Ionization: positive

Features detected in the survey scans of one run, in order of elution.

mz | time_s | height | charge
100.961 | 927 | 2.1e1 | -
117.965 | 927 | 1.9e1 | -
611.627 | 927 | 1.9e1 | -
537.517 | 927 | 1.8e1 | -
521.487 | 927 | 1.4e1 | -
109.517 | 927 | 8.1e0 | -
553.544 | 927 | 3.1e1 | -
646.619 | 927 | 3.0e1 | -
603.568 | 927 | 2.2e1 | -
589.556 | 927 | 2.0e1 | -
559.393 | 927 | 1.5e1 | -
572.524 | 928 | 2.7e1 | -
471.325 | 928 | 2.5e1 | -
146.979 | 928 | 2.5e1 | -
484.489 | 928 | 2.2e1 | 1
597.599 | 928 | 1.9e1 | -
702.695 | 928 | 1.8e1 | -
167.986 | 928 | 1.8e1 | -
480.461 | 928 | 1.7e1 | -
530.469 | 928 | 1.6e1 | -
659.620 | 928 | 1.4e1 | -
699.657 | 928 | 1.3e1 | -
574.529 | 928 | 4.7e1 | -
632.608 | 928 | 3.9e1 | 1
534.495 | 928 | 3.7e1 | 1
494.805 | 928 | 2.7e1 | -
573.517 | 928 | 1.6e1 | -
655.602 | 928 | 1.5e1 | -
590.557 | 929 | 4.4e1 | -
628.577 | 929 | 3.1e1 | -
676.662 | 929 | 3.0e1 | -
623.631 | 929 | 2.7e1 | -
621.617 | 929 | 2.7e1 | -
518.463 | 929 | 2.3e1 | -
603.577 | 929 | 2.2e1 | -
541.204 | 929 | 1.7e1 | -
528.543 | 929 | 1.7e1 | -
124.967 | 929 | 1.1e1 | -
636.636 | 929 | 4.4e1 | -
610.608 | 929 | 3.7e1 | -
593.583 | 929 | 3.0e1 | -
512.521 | 929 | 2.8e1 | -
561.521 | 929 | 1.8e1 | -
727.671 | 929 | 9.0e0 | -
453.782 | 930 | 3.4e1 | -
630.590 | 930 | 2.9e1 | -
577.542 | 930 | 2.4e1 | -
553.565 | 930 | 2.4e1 | -
156.993 | 930 | 2.0e1 | -
115.965 | 930 | 3.9e1 | -
113.961 | 930 | 1.3e1 | -
185.119 | 930 | 9.1e0 | -
413.275 | 931 | 2.8e1 | -
640.589 | 931 | 2.4e1 | -
338.341 | 931 | 1.8e1 | -
594.591 | 931 | 4.9e1 | 1
664.673 | 931 | 3.6e1 | -
660.645 | 931 | 3.3e1 | -
498.496 | 931 | 2.7e1 | -
542.566 | 931 | 1.7e1 | -
102.128 | 931 | 1.5e1 | -
499.511 | 931 | 1.0e1 | -
563.529 | 932 | 3.1e1 | -
551.528 | 932 | 2.3e1 | -
702.683 | 932 | 2.2e1 | -
633.619 | 932 | 1.9e1 | -
514.522 | 932 | 1.9e1 | -
125.970 | 932 | 1.1e1 | -
967.568 | 932 | 8.1e0 | -
182.965 | 932 | 5.0e1 | -
606.591 | 932 | 4.8e1 | -
582.593 | 932 | 3.7e1 | -
637.648 | 932 | 2.3e1 | -
158.963 | 932 | 1.6e1 | -
109.519 | 932 | 1.1e1 | -
136.028 | 932 | 1.1e1 | -
616.584 | 933 | 3.8e1 | -
508.486 | 933 | 3.3e1 | -
644.614 | 933 | 2.8e1 | -
631.609 | 933 | 2.5e1 | -
100.957 | 933 | 2.1e1 | -
629.580 | 933 | 1.7e1 | -
102.126 | 933 | 1.6e1 | -
521.494 | 933 | 1.4e1 | -
504.458 | 933 | 1.1e1 | -
470.476 | 933 | 1.1e1 | -
548.522 | 933 | 4.5e1 | -
510.503 | 933 | 4.2e1 | -
568.582 | 933 | 4.0e1 | -
624.639 | 933 | 3.2e1 | -
630.602 | 933 | 3.2e1 | -
413.263 | 933 | 3.1e1 | -
688.660 | 933 | 2.2e1 | -
229.140 | 933 | 1.9e1 | -
527.543 | 933 | 1.7e1 | -
730.702 | 933 | 1.3e1 | -
129.987 | 933 | 1.2e1 | -
506.473 | 934 | 2.8e1 | -
457.317 | 934 | 2.7e1 | -
642.588 | 934 | 2.4e1 | -
170.103 | 934 | 1.3e1 | -
487.371 | 934 | 1.1e1 | -
622.623 | 934 | 4.8e1 | -
565.550 | 934 | 2.7e1 | -
549.507 | 934 | 2.3e1 | -
661.463 | 934 | 2.3e1 | -
700.673 | 934 | 2.0e1 | -
244.883 | 934 | 1.6e1 | -
518.479 | 934 | 1.4e1 | -
516.439 | 934 | 1.0e1 | -
546.511 | 935 | 2.8e1 | -
284.911 | 935 | 2.6e1 | -
140.962 | 935 | 2.4e1 | -
598.618 | 935 | 2.2e1 | -
670.623 | 935 | 2.1e1 | -
686.647 | 935 | 2.0e1 | -
286.903 | 935 | 1.4e1 | -
582.491 | 935 | 1.3e1 | -
728.694 | 935 | 1.1e1 | -
526.531 | 935 | 4.7e1 | -
146.980 | 935 | 3.0e1 | -
569.574 | 935 | 2.3e1 | -
619.601 | 935 | 2.2e1 | -
680.700 | 935 | 2.2e1 | -
715.212 | 935 | 1.6e1 | -
600.544 | 936 | 3.3e1 | -
427.295 | 936 | 2.9e1 | -
215.125 | 936 | 2.3e1 | -
110.019 | 936 | 1.9e1 | -
513.528 | 936 | 1.3e1 | -
499.503 | 936 | 1.1e1 | -
655.586 | 936 | 1.1e1 | -
185.986 | 936 | 1.1e1 | -
746.754 | 936 | 1.1e1 | -
596.603 | 936 | 4.3e1 | 1
494.816 | 936 | 2.1e1 | -
306.899 | 936 | 1.1e1 | -
494.465 | 937 | 2.5e1 | -
714.677 | 937 | 1.7e1 | -
695.716 | 937 | 1.2e1 | -
590.568 | 937 | 4.9e1 | -
615.571 | 937 | 2.3e1 | -
663.671 | 937 | 2.2e1 | -
702.671 | 937 | 2.1e1 | -
518.479 | 937 | 1.4e1 | -
102.090 | 937 | 1.2e1 | -
178.992 | 937 | 8.6e0 | -
560.519 | 938 | 3.9e1 | -
614.555 | 938 | 3.0e1 | -
593.587 | 938 | 2.9e1 | -
686.663 | 938 | 2.5e1 | -
707.732 | 938 | 1.2e1 | -
632.612 | 938 | 4.6e1 | -
607.598 | 938 | 3.5e1 | -
556.583 | 938 | 2.3e1 | -
704.712 | 938 | 2.3e1 | -
622.626 | 939 | 4.8e1 | -
548.513 | 939 | 4.4e1 | -
553.552 | 939 | 3.7e1 | -
551.537 | 939 | 3.1e1 | -
584.606 | 939 | 2.9e1 | -
651.658 | 939 | 2.3e1 | -
514.531 | 939 | 1.8e1 | -
468.455 | 939 | 1.6e1 | -
339.350 | 939 | 1.4e1 | -
657.519 | 939 | 8.1e0 | -
588.551 | 939 | 4.8e1 | -
522.496 | 939 | 4.6e1 | -
617.581 | 939 | 2.6e1 | -
635.621 | 939 | 2.5e1 | -
654.606 | 939 | 1.9e1 | -
659.626 | 939 | 1.7e1 | -
639.659 | 939 | 1.7e1 | -
602.572 | 940 | 4.1e1 | -
662.653 | 940 | 3.7e1 | -
512.521 | 940 | 3.1e1 | -
688.670 | 940 | 2.6e1 | -
103.959 | 940 | 2.5e1 | -
523.508 | 940 | 2.3e1 | -
313.269 | 940 | 2.2e1 | -
601.548 | 940 | 2.0e1 | -
928.247 | 940 | 1.6e1 | -
694.756 | 940 | 9.1e0 | -
548.523 | 940 | 4.3e1 | -
662.662 | 940 | 4.0e1 | -
674.651 | 940 | 3.2e1 | -
591.567 | 940 | 3.1e1 | -
520.491 | 940 | 2.8e1 | -
647.630 | 940 | 2.7e1 | -
628.586 | 940 | 2.4e1 | -
494.473 | 940 | 2.3e1 | -
645.612 | 940 | 1.9e1 | -
567.351 | 940 | 1.2e1 | -
162.905 | 940 | 9.1e0 | -
616.572 | 941 | 4.3e1 | -
496.489 | 941 | 3.6e1 | -
565.549 | 941 | 3.4e1 | -
572.515 | 941 | 2.5e1 | 1
619.434 | 941 | 1.2e1 | -
646.627 | 941 | 3.9e1 | -
498.508 | 941 | 3.2e1 | -
471.332 | 941 | 2.8e1 | -
690.678 | 941 | 2.7e1 | -
674.672 | 941 | 2.6e1 | -
626.568 | 941 | 2.2e1 | -
549.513 | 941 | 2.2e1 | -
673.644 | 941 | 2.0e1 | -
167.986 | 941 | 1.3e1 | -
621.614 | 942 | 3.3e1 | -
678.686 | 942 | 2.9e1 | -
619.597 | 942 | 2.8e1 | -
631.591 | 942 | 2.5e1 | -
663.648 | 942 | 1.8e1 | -
129.991 | 942 | 1.1e1 | -
534.500 | 942 | 3.9e1 | -
672.639 | 942 | 2.7e1 | -
595.587 | 942 | 2.7e1 | -
704.687 | 942 | 2.5e1 | -
537.513 | 942 | 2.5e1 | -
679.670 | 942 | 1.9e1 | -
182.192 | 942 | 1.5e1 | -
470.472 | 942 | 1.5e1 | -
273.168 | 943 | 2.4e1 | -
716.193 | 943 | 1.2e1 | -
724.632 | 943 | 1.1e1 | -
157.084 | 943 | 9.4e0 | -
610.629 | 943 | 4.4e1 | -
575.532 | 943 | 3.2e1 | -
539.538 | 943 | 3.1e1 | -
521.482 | 943 | 1.7e1 | -
661.443 | 943 | 1.4e1 | -
338.343 | 944 | 4.7e1 | -
588.541 | 944 | 4.6e1 | -
510.500 | 944 | 3.6e1 | -
556.579 | 944 | 2.6e1 | -
643.584 | 944 | 2.0e1 | -
495.474 | 944 | 1.3e1 | -
306.896 | 944 | 1.1e1 | -
522.502 | 944 | 4.5e1 | -
664.670 | 944 | 4.4e1 | -
658.625 | 944 | 3.4e1 | -
676.672 | 944 | 3.2e1 | -
686.656 | 944 | 3.0e1 | -
603.563 | 944 | 2.9e1 | -
506.465 | 944 | 2.7e1 | 1
555.574 | 944 | 2.6e1 | -
617.422 | 944 | 2.6e1 | -
694.724 | 944 | 2.0e1 | -
641.575 | 944 | 1.2e1 | -
162.910 | 944 | 8.1e0 | -
638.655 | 945 | 4.6e1 | -
656.612 | 945 | 2.9e1 | -
616.584 | 945 | 3.6e1 | -
690.679 | 945 | 3.2e1 | -
633.607 | 945 | 2.8e1 | -
642.594 | 945 | 2.7e1 | -
623.617 | 945 | 2.6e1 | -
482.469 | 945 | 2.1e1 | -
530.377 | 945 | 1.8e1 | -
492.448 | 945 | 1.3e1 | -
486.496 | 945 | 1.3e1 | -
611.517 | 945 | 1.1e1 | -
207.021 | 945 | 1.0e1 | -
100.959 | 945 | 9.1e0 | -
548.517 | 946 | 4.7e1 | -
586.537 | 946 | 3.7e1 | -
635.628 | 946 | 3.2e1 | -
507.271 | 946 | 3.1e1 | -
511.505 | 946 | 2.0e1 | -
654.593 | 946 | 1.9e1 | -
158.962 | 946 | 1.7e1 | -
602.561 | 946 | 4.9e1 | -
646.622 | 946 | 4.4e1 | -
660.642 | 946 | 4.4e1 | -
574.527 | 946 | 4.1e1 | -
182.966 | 946 | 4.1e1 | -
560.511 | 946 | 3.7e1 | -
652.671 | 946 | 3.3e1 | -
512.512 | 946 | 3.2e1 | -
688.661 | 946 | 2.7e1 | -
471.325 | 946 | 2.4e1 | -
677.668 | 946 | 2.4e1 | -
532.488 | 946 | 2.3e1 | -
528.548 | 946 | 2.2e1 | -
484.490 | 946 | 2.1e1 | -
547.504 | 946 | 1.9e1 | -
110.019 | 946 | 1.4e1 | -
117.964 | 946 | 1.3e1 | -
567.341 | 946 | 1.0e1 | -
573.400 | 947 | 3.4e1 | -
553.554 | 947 | 3.3e1 | -
560.523 | 947 | 3.1e1 | -
413.266 | 947 | 3.0e1 | -
226.955 | 947 | 2.0e1 | -
715.203 | 947 | 1.9e1 | -
535.508 | 947 | 1.8e1 | -
112.088 | 947 | 1.7e1 | -
605.591 | 947 | 3.2e1 | -
609.623 | 947 | 3.2e1 | -
676.657 | 947 | 3.2e1 | -
702.691 | 947 | 2.9e1 | -
541.553 | 947 | 2.8e1 | -
625.639 | 947 | 2.6e1 | -
661.630 | 947 | 2.5e1 | -
589.555 | 947 | 2.2e1 | -
630.594 | 948 | 4.6e1 | -
515.363 | 948 | 2.0e1 | -
492.464 | 948 | 1.2e1 | -
478.442 | 948 | 9.9e0 | -
596.611 | 948 | 5.0e1 | -
182.961 | 948 | 3.5e1 | -
223.989 | 948 | 3.3e1 | -
546.503 | 948 | 3.2e1 | -
494.466 | 948 | 2.9e1 | -
563.529 | 948 | 2.8e1 | -
587.526 | 948 | 2.4e1 | -
640.579 | 948 | 2.4e1 | -
689.673 | 948 | 2.1e1 | -
684.654 | 948 | 2.0e1 | -
629.582 | 948 | 1.9e1 | -
455.284 | 948 | 1.5e1 | -
124.087 | 948 | 1.0e1 | -
582.593 | 949 | 4.7e1 | 1
649.646 | 949 | 3.4e1 | -
146.981 | 949 | 2.8e1 | -
273.167 | 949 | 2.7e1 | -
142.993 | 949 | 2.5e1 | -
698.659 | 949 | 1.9e1 | -
677.689 | 949 | 1.7e1 | -
138.980 | 949 | 1.6e1 | -
114.017 | 949 | 1.5e1 | -
678.683 | 949 | 4.0e1 | -
740.685 | 949 | 1.3e1 | -
359.238 | 949 | 1.1e1 | -
510.497 | 950 | 3.7e1 | -
549.519 | 950 | 2.6e1 | -
670.616 | 950 | 2.2e1 | -
273.170 | 950 | 2.2e1 | -
524.408 | 950 | 1.4e1 | -
497.498 | 950 | 1.2e1 | -
585.516 | 950 | 1.2e1 | -
624.632 | 950 | 4.9e1 | -
616.582 | 950 | 4.7e1 | -
395.219 | 950 | 4.4e1 | -
664.659 | 950 | 3.8e1 | -
680.687 | 950 | 3.0e1 | -
584.601 | 950 | 2.9e1 | -
645.598 | 950 | 2.9e1 | -
397.215 | 950 | 2.5e1 | -
140.965 | 950 | 1.6e1 | -
341.269 | 950 | 1.1e1 | -
452.416 | 950 | 8.1e0 | -
540.541 | 951 | 4.9e1 | -
565.541 | 951 | 4.0e1 | -
666.691 | 951 | 3.4e1 | -
577.544 | 951 | 3.1e1 | -
659.620 | 951 | 2.5e1 | -
716.700 | 951 | 2.3e1 | -
427.304 | 951 | 2.1e1 | -
732.685 | 951 | 2.0e1 | -
500.521 | 951 | 1.9e1 | -
468.456 | 951 | 1.3e1 | -
531.391 | 951 | 1.2e1 | -
483.476 | 951 | 1.2e1 | -
574.532 | 951 | 4.4e1 | -
520.482 | 951 | 2.8e1 | -
229.140 | 951 | 2.7e1 | -
544.483 | 951 | 2.2e1 | -
740.723 | 951 | 1.3e1 | -
607.600 | 952 | 4.1e1 | -
511.502 | 952 | 2.0e1 | -
673.641 | 952 | 1.6e1 | -
529.369 | 952 | 4.5e1 | -
526.530 | 952 | 4.3e1 | -
670.629 | 952 | 2.3e1 | -
215.126 | 952 | 2.1e1 | -
507.468 | 952 | 1.4e1 | -
748.768 | 952 | 1.0e1 | -
647.630 | 953 | 3.0e1 | -
556.574 | 953 | 3.0e1 | -
482.459 | 953 | 2.6e1 | -
682.625 | 953 | 2.0e1 | -
617.575 | 953 | 3.6e1 | -
660.632 | 953 | 3.6e1 | -
553.543 | 953 | 3.5e1 | -
674.670 | 953 | 3.3e1 | -
555.575 | 953 | 2.8e1 | -
551.540 | 953 | 2.6e1 | -
558.505 | 953 | 2.5e1 | -
563.534 | 954 | 3.0e1 | -
498.497 | 954 | 2.6e1 | -
506.467 | 954 | 2.3e1 | -
542.563 | 954 | 2.2e1 | -
383.286 | 954 | 1.8e1 | -
521.488 | 954 | 1.4e1 | -
185.113 | 954 | 1.1e1 | -
630.591 | 954 | 4.6e1 | -
603.567 | 954 | 3.3e1 | -
186.980 | 954 | 2.8e1 | -
570.591 | 954 | 2.7e1 | -
